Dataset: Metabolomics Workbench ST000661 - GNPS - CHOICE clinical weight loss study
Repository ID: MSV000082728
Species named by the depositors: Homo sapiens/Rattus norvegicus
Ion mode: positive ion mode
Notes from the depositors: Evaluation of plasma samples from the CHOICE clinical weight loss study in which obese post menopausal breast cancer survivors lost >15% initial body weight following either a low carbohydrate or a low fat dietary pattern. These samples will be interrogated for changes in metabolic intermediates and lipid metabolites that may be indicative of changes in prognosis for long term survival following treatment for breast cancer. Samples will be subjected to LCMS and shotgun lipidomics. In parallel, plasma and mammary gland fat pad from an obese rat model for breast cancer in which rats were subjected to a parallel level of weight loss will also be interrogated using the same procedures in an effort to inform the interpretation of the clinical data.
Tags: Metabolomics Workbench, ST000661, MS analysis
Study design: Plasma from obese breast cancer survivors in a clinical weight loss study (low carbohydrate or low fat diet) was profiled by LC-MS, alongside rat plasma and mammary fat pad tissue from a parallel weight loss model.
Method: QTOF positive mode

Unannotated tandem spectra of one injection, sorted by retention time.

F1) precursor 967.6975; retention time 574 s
mz,intensity
116.9695,9
195.0373,100
337.2710,3
493.4315,3
519.4468,18
543.4421,3
569.4496,3
573.4884,3
599.5033,11
600.5032,3
601.5211,4
602.5171,3
603.5322,5
604.5334,4
617.5189,6
618.5164,10
619.5295,4
623.5068,8
633.5663,4
652.5410,9
653.5444,3
654.5549,9
666.5145,3
667.5391,5
668.5349,15
669.5509,4
670.5460,5
851.6760,5
879.6937,6
879.7200,3
932.7888,10
949.7665,5
949.8053,7
950.7802,16
950.8091,8
950.8484,4

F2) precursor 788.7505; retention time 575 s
mz,intensity
184.0725,2
203.1802,3
250.2543,4
263.2425,3
268.2646,5
269.2259,3
287.2360,5
296.2957,2
313.2758,3
467.4105,26
481.4261,7
487.3818,4
489.3928,9
491.3712,4
491.4104,40
493.4279,7
506.4975,5
515.4087,15
517.4235,3
519.4459,8
521.4575,10
532.5084,3
533.4443,3
543.4410,5
547.4752,6
549.4878,8
561.4902,5
571.4719,4
575.5015,33
577.5164,2
599.5038,26
601.5194,8
603.5389,7
605.5435,3
771.6497,22
788.7488,100

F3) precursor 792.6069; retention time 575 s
mz,intensity
155.1436,3
263.2366,4
264.2427,4
265.2525,3
491.4100,28
492.4143,66
493.4206,88
494.4298,88
495.4331,74
496.4454,4
497.4489,3
517.4230,4
518.4287,13
519.4371,20
520.4446,23
521.4470,27
545.4545,2
546.4612,10
547.4651,13
548.4731,7
549.4785,10
573.4881,6
574.4910,27
575.4957,38
576.5080,13
577.5109,18
601.5188,15
602.5238,60
603.5266,100
604.5387,4
605.5407,6
757.6626,4
774.6675,2
775.6730,28
790.1797,4

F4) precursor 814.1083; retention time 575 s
mz,intensity
155.1461,10
184.0742,8
229.1784,5
247.2465,7
247.2698,5
262.2553,8
263.2557,17
264.2698,11
265.2709,36
467.4149,5
491.4041,5
491.4173,37
492.4105,60
493.4201,100
494.4322,95
495.4283,42
495.4556,12
518.4233,24
519.4301,5
519.4478,24
520.4463,33
521.4510,16
546.4609,11
547.4694,16
548.4700,11
573.4927,21
574.4938,8
575.4968,19
575.5248,6
577.5158,30
599.5139,14
601.5294,9
602.5218,47
603.5282,73
604.5377,6
625.5217,11

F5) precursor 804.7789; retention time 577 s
mz,intensity
263.2386,5
491.4072,6
493.4248,4
505.4258,53
507.4409,100
517.4259,4
519.4410,24
521.4570,2
522.5248,9
531.4396,6
533.4567,23
540.5347,3
545.4571,21
547.4721,11
559.4711,10
561.4880,20
573.4872,22
575.5037,7
587.5033,25
589.5182,3
601.5193,63
615.5323,3
769.6729,2
786.7689,3
787.6796,16
802.1501,3

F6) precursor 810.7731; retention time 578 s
mz,intensity
184.0735,5
262.2521,4
264.2696,5
505.4278,4
507.4408,8
519.4453,3
522.5220,3
523.4722,10
530.5304,3
537.4565,4
551.5024,100
573.4836,3
579.5370,6
587.5060,3
601.5215,5
810.7653,38

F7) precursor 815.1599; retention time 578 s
mz,intensity
135.1167,4
203.1808,8
229.1831,4
248.2424,5
250.2514,5
285.2479,9
287.2321,5
313.2524,8
313.2770,8
337.2798,8
339.2907,7
385.2730,5
467.4082,100
493.4252,38
515.4106,15
517.4226,39
519.4407,32
534.5157,4
541.4216,30
543.4443,10
545.4556,5
547.4757,51
551.5012,6
569.4594,15
573.4860,17
575.5034,41
577.5162,8
597.4861,7
597.5115,5
599.5059,34
601.5210,28
621.0342,6
625.5162,30
779.6575,8
797.6681,47
799.6871,4

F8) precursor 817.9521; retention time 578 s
mz,intensity
123.1180,3
183.1749,5
245.2269,4
257.2118,5
261.2219,4
263.2375,12
264.2408,7
319.2635,3
337.2739,5
338.2782,4
517.4251,16
518.4285,27
519.4395,78
520.4427,83
521.4470,13
522.4619,16
526.4695,3
543.4417,3
544.4486,5
545.4567,9
546.4592,18
547.4729,4
548.4755,7
571.4714,3
572.4761,8
573.4875,7
574.4910,18
575.5040,2
576.5065,6
599.5021,64
600.5059,100
601.5215,12
602.5195,28
782.6740,12
800.6826,50
815.1201,5

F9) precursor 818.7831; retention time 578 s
mz,intensity
183.1747,2
263.2376,5
264.2411,5
338.2777,2
517.4246,4
518.4293,11
519.4402,51
520.4446,100
521.4474,90
522.4587,7
523.4640,6
545.4543,4
546.4603,6
547.4650,8
548.4765,3
549.4799,3
572.4722,3
573.4813,4
574.4907,5
575.4954,7
577.5121,2
599.5042,16
600.5072,64
601.5107,89
602.5223,8
603.5255,12
783.6770,6
800.6826,3
801.6877,50
816.1158,4

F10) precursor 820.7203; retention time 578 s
mz,intensity
183.1747,1
263.2375,2
264.2417,2
265.2432,1
339.2774,1
518.4277,1
519.4378,7
520.4430,21
521.4472,31
522.4513,28
523.4538,17
524.4623,1
536.4393,1
545.4561,1
546.4553,1
547.4617,2
548.4677,1
549.4760,1
573.4840,1
575.4971,2
576.4907,1
577.5077,1
599.5058,1
600.5064,7
601.5092,16
602.5134,18
603.5174,18
604.5291,3
605.5297,2
785.6858,1
802.6895,1
803.6937,18
818.1274,1
818.7078,1
820.7203,100

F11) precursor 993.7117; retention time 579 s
mz,intensity
116.9696,8
195.0365,100
601.5118,4
615.5054,3
631.5281,3
633.5454,3
648.5197,3
905.7169,13
975.7974,9
976.8236,7
993.7236,51

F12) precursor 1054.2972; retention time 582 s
mz,intensity
147.0666,1
207.0322,2
221.0854,6
267.0001,1
281.0526,9
295.1045,2
299.0630,1
326.9669,1
341.0203,5
355.0713,22
369.1230,1
400.9852,1
415.0360,3
429.0907,11
489.0589,1
503.1093,9
577.1245,3
1037.2710,3
1054.2992,100

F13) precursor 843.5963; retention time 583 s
mz,intensity
261.2222,3
263.2380,4
337.2726,4
520.4449,3
521.4571,11
522.4601,15
543.4388,5
544.4431,8
545.4570,66
546.4603,100
547.4716,21
548.4757,32
570.4610,3
571.4719,6
572.4749,11
573.4873,5
574.4915,9
575.5038,3
576.5070,5
597.4883,13
598.4919,29
599.5037,27
600.5072,58
601.5201,5
602.5216,11
625.5178,2
626.5217,6
808.6886,6
825.6988,5
826.6992,55
841.0518,3

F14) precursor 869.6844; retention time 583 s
mz,intensity
261.2217,5
262.2255,2
263.2376,4
311.2593,2
337.2744,6
338.2786,3
519.4410,3
520.4454,4
547.4726,7
548.4752,11
569.4549,3
570.4586,5
571.4719,60
572.4758,100
573.4869,32
574.4906,53
575.5040,5
576.5071,2
596.4757,2
597.4868,25
598.4909,50
599.5029,26
600.5060,52
601.5165,2
602.5207,4
624.5040,3
652.5368,4
834.7042,10
851.7100,5
852.7145,79
866.9872,4

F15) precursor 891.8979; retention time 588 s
mz,intensity
261.2272,7
262.2548,5
279.2362,5
337.2763,4
352.2556,4
571.4703,5
575.4994,15
576.5053,26
577.5185,46
578.5220,88
579.5291,24
580.5273,28
590.4808,9
591.4997,30
592.5005,55
593.5109,5
594.5211,6
594.5501,5
597.4926,7
599.5095,11
600.5040,11
602.5310,4
603.5311,14
604.5359,19
606.5452,4
608.5779,5
609.4491,5
611.4731,14
617.5164,47
618.5166,100
838.7532,4
856.7502,23
873.6796,6
873.7225,5
874.7568,70
877.7230,7

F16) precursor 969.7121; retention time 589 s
mz,intensity
116.9695,8
135.1176,3
195.0372,100
203.1801,4
261.2202,5
263.2375,8
287.2394,3
311.2632,5
337.2752,13
338.2741,4
339.2910,5
515.3865,3
573.4899,41
575.5062,5
597.4849,100
599.5021,81
601.5160,3
603.5377,11
604.5393,23
622.4919,6
623.5029,18
624.5008,6
624.5229,8
647.5007,9
648.5031,28
654.5457,3
668.5276,4
669.5438,3
670.5469,9
672.5030,7
672.5716,4
877.7212,6
881.7234,6
934.7769,4
952.7204,9
952.8063,10

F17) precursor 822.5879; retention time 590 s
mz,intensity
109.1056,4
123.1203,4
211.2087,4
247.2462,5
467.4106,18
493.4245,20
495.4358,13
519.4444,10
520.4448,24
521.4504,75
522.4577,84
523.4618,100
524.4664,81
525.4698,41
526.4791,5
547.4650,18
548.4744,26
549.4788,55
550.4811,21
551.4747,4
551.4927,20
575.4978,27
576.4982,27
577.5147,49
578.5193,18
579.5173,10
602.5208,12
603.5258,42
604.5334,63
605.5349,49
606.5411,4
787.7057,6
804.7080,7
805.7169,25
820.1367,7
822.5874,5

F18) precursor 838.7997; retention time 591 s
mz,intensity
262.2545,14
262.2795,1
264.2718,10
523.4830,1
551.5046,3
553.5084,1
556.5458,4
558.5645,8
577.5154,1
579.5280,1
584.5750,4
610.5918,1
612.6113,3
653.5604,1
820.6316,1
836.1329,2
836.1855,1
838.7998,100

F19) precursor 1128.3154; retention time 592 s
mz,intensity
121.1029,2
123.1186,2
135.1189,2
149.1338,2
161.1333,2
163.1505,2
219.2107,2
221.0870,4
237.2232,4
245.2274,4
261.2202,2
263.2385,7
281.0529,6
295.1020,2
311.2605,4
319.2651,2
337.2767,5
341.0174,4
355.0716,14
429.0891,14
503.1085,4
525.4631,3
571.4697,7
573.4860,42
574.4996,4
575.4998,7
597.4910,4
599.5024,39
601.5139,5
625.5137,2
651.1645,1
835.7147,3
853.7260,10
870.7662,2
1111.2810,3
1128.3142,100

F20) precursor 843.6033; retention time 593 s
mz,intensity
261.2214,8
285.2432,6
337.2737,6
495.4420,15
496.4503,14
520.4402,5
521.4559,44
522.4589,55
524.4646,7
543.4391,12
544.4466,24
545.4561,75
546.4595,100
547.4728,74
548.4772,69
549.4868,5
569.4567,14
570.4600,17
571.4675,10
572.4772,12
573.4893,8
574.4905,12
575.4988,25
576.5063,57
597.4886,33
598.4902,67
599.5063,32
600.5039,38
601.5184,13
602.5231,23
625.5164,9
626.5220,23
808.6877,15
825.6921,15
826.6995,91
827.7185,10

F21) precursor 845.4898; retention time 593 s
mz,intensity
263.2385,5
545.4589,11
546.4612,12
547.4739,96
548.4771,100
549.4876,5
550.4907,5
571.4730,3
572.4771,4
573.4893,19
574.4919,21
575.5045,3
576.5096,4
599.5051,49
600.5087,66
601.5199,9
602.5221,11
810.7058,4
827.7117,11
828.7173,38
843.0659,3

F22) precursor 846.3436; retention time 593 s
mz,intensity
263.2378,4
545.4581,6
546.4608,11
547.4736,56
548.4762,100
549.4793,8
550.4916,5
572.4751,4
573.4902,9
574.4923,22
575.5002,3
576.5050,3
599.5044,24
600.5078,64
601.5126,10
602.5219,11
810.7076,3
828.7173,30
829.7200,4
843.0697,2

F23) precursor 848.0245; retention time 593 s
mz,intensity
263.2373,3
264.2424,3
546.4620,6
547.4686,24
548.4757,62
549.4800,100
550.4833,76
551.4954,4
552.4996,3
573.4844,5
574.4918,11
575.4946,18
576.4999,17
577.5117,4
578.5141,2
599.5022,4
600.5076,24
601.5104,56
602.5147,59
603.5255,8
604.5298,10
812.7109,5
830.7234,54
845.0528,4

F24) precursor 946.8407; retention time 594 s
mz,intensity
195.0357,5
295.2454,4
313.2540,6
315.2722,4
337.2760,9
338.2779,4
339.2854,4
575.5075,7
583.4536,3
597.4887,26
598.4921,4
599.5052,55
600.5115,10
601.5151,14
602.5303,4
603.5334,18
605.5453,8
619.5274,10
623.5090,10
624.5085,17
625.5142,28
627.5296,4
631.5683,11
645.5522,8
646.5546,4
647.5005,5
647.5615,26
648.5235,6
649.5217,100
649.5740,7
651.5375,29
673.5846,10
911.7460,6
911.8039,4
929.7601,76
943.7821,7

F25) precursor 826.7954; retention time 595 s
mz,intensity
183.1766,3
211.2091,3
237.2228,2
239.2378,2
262.2553,20
264.2696,2
265.2543,3
313.2765,2
492.0057,2
495.4419,41
496.4406,3
496.4615,4
497.4507,9
520.4464,4
521.4545,52
523.4792,9
523.8890,2
547.4924,4
548.4780,3
549.4883,31
551.5128,3
570.4582,4
570.5641,9
572.4846,2
575.5093,4
576.5140,9
577.5189,28
577.5494,3
579.5324,3
598.4882,5
598.5900,22
600.5019,2
605.5454,2
626.6429,3
808.6821,3
826.8046,100

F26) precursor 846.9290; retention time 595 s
mz,intensity
263.2384,4
264.2422,4
545.4576,4
546.4612,12
547.4720,47
548.4772,100
549.4803,99
550.4927,5
551.4957,5
572.4745,4
573.4853,10
574.4919,18
575.4963,23
576.5089,3
577.5109,5
599.5039,14
600.5083,55
601.5115,76
602.5233,9
603.5253,13
811.7068,6
829.7206,58
844.0480,5

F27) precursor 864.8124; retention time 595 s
mz,intensity
197.0847,3
262.2553,14
282.2859,4
313.2770,2
339.2871,4
523.4532,3
528.4917,2
549.4866,8
551.5059,24
552.5134,14
553.5150,8
562.4727,3
565.4843,3
566.5598,2
577.5200,100
584.4719,3
591.4980,10
591.5258,4
593.5104,3
599.4999,5
605.5486,62
608.5906,10
622.4753,3
636.6124,2
835.7203,4
846.8307,11
847.7328,14
853.7233,9
853.7565,5
862.0090,5
862.0270,4
862.0753,5
864.8232,65

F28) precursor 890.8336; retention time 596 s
mz,intensity
262.2548,16
313.2756,3
493.3860,4
517.4354,3
547.4725,6
551.5020,2
575.5073,38
576.5094,4
577.5181,43
577.5561,2
578.5259,21
579.5277,22
589.4779,5
589.5092,2
591.4846,5
591.5092,13
593.5276,2
600.5313,2
602.5290,8
603.5312,28
605.5610,2
608.5813,2
610.5630,2
610.5958,6
610.6257,2
612.6009,12
616.4940,2
617.5097,32
631.5579,2
830.6938,3
855.7295,4
872.6835,4
872.8857,5
873.7522,24
887.9724,2
890.8275,100

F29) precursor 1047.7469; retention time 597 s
mz,intensity
114.9513,2
116.9703,6
195.0372,100
925.7270,6
1047.7572,54

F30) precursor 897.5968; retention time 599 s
mz,intensity
245.2270,2
261.2221,2
263.2374,6
264.2409,3
337.2742,5
338.2778,3
597.4868,8
598.4907,13
599.5025,96
600.5060,100
601.5204,12
602.5197,14
862.7357,7
879.7430,9
880.7455,70
894.9219,5

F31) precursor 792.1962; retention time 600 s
mz,intensity
463.4007,6
491.4204,3
493.4204,28
495.4404,89
495.4795,6
519.4399,97
521.4570,3
547.4794,32
575.5087,100
577.5074,9
603.5320,17

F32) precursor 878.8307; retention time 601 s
mz,intensity
121.1038,2
135.1197,2
219.2097,2
237.2241,3
245.2263,3
261.2188,2
262.2554,15
263.2385,6
311.2633,2
337.2761,4
547.4779,3
549.4861,8
571.4721,11
573.4883,56
574.4875,3
575.5005,20
577.5172,3
579.5321,4
596.4836,2
597.4857,18
598.4894,5
598.5896,14
599.5043,47
601.5151,8
622.6137,13
623.5084,2
624.5021,3
625.5219,2
843.7592,4
853.7316,5
853.7599,3
860.7214,4
860.8380,7
875.8889,4
878.8372,100

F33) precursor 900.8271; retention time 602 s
mz,intensity
263.2353,2
264.2410,3
577.5097,3
578.5129,4
599.5013,12
600.5074,38
601.5095,83
602.5143,100
603.5159,70
604.5283,6
605.5316,4
865.7439,5
882.7538,7
883.7556,77

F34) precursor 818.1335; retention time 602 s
mz,intensity
519.4344,100
520.4413,16
521.4492,93
523.4645,16
523.4891,27
544.4441,6
545.4534,33
545.4821,22
547.4663,17
547.4879,11
573.4917,83
575.4896,11
575.5065,6
601.5208,92
601.5455,12
801.7249,20

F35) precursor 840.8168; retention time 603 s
mz,intensity
184.0792,1
262.2533,17
264.2644,4
364.3549,3
545.4517,1
550.4807,1
553.5264,1
558.5484,2
560.4460,1
573.4897,1
581.5424,1
584.5668,6
584.5898,1
584.6097,2
612.6081,16
655.5512,1
655.5699,3
822.6368,2
825.6729,1
825.6954,9
838.1075,2
840.8144,100

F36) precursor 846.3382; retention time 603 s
mz,intensity
263.2400,7
265.2547,2
285.2423,2
339.2930,3
545.4559,5
546.4623,7
547.4725,100
548.4760,78
549.4878,79
550.4907,5
572.4764,2
573.4904,49
574.4919,14
575.5051,52
576.5082,3
577.5150,3
599.5010,21
600.5077,48
601.5204,65
602.5241,7
603.5356,6
810.7137,3
811.7249,3
828.7193,24
829.7276,21
844.0452,2
844.0824,3
844.7616,3

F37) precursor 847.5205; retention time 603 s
mz,intensity
211.2068,2
237.2233,2
239.2380,2
245.2275,2
263.2377,5
265.2542,3
285.2436,2
547.4731,74
548.4755,64
549.4874,100
550.4908,88
573.4876,55
574.4914,56
575.5022,63
576.5071,53
600.5035,3
601.5182,69
602.5225,72
603.5305,5
604.5356,3
829.7256,12
830.7310,22

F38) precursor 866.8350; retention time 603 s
mz,intensity
260.2497,1
262.2536,18
264.2692,6
364.3609,1
392.3936,1
392.4375,1
547.4772,1
548.4686,1
549.4866,1
550.4876,2
551.5036,1
573.4867,1
574.4995,1
575.5018,1
576.5028,1
577.5150,1
579.5205,1
584.5770,5
586.5908,5
593.5042,1
599.4901,1
601.5248,1
602.5189,1
610.5868,1
610.6066,1
612.6099,11
864.0649,1
866.8334,100

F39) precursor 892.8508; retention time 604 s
mz,intensity
262.2543,18
264.2686,1
392.3914,1
577.5162,1
610.5930,1
612.6085,21
619.5276,1
890.0283,1
892.8495,100

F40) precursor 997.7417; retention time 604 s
mz,intensity
116.9676,10
195.0363,100
651.5217,5
673.5729,4
997.7393,50
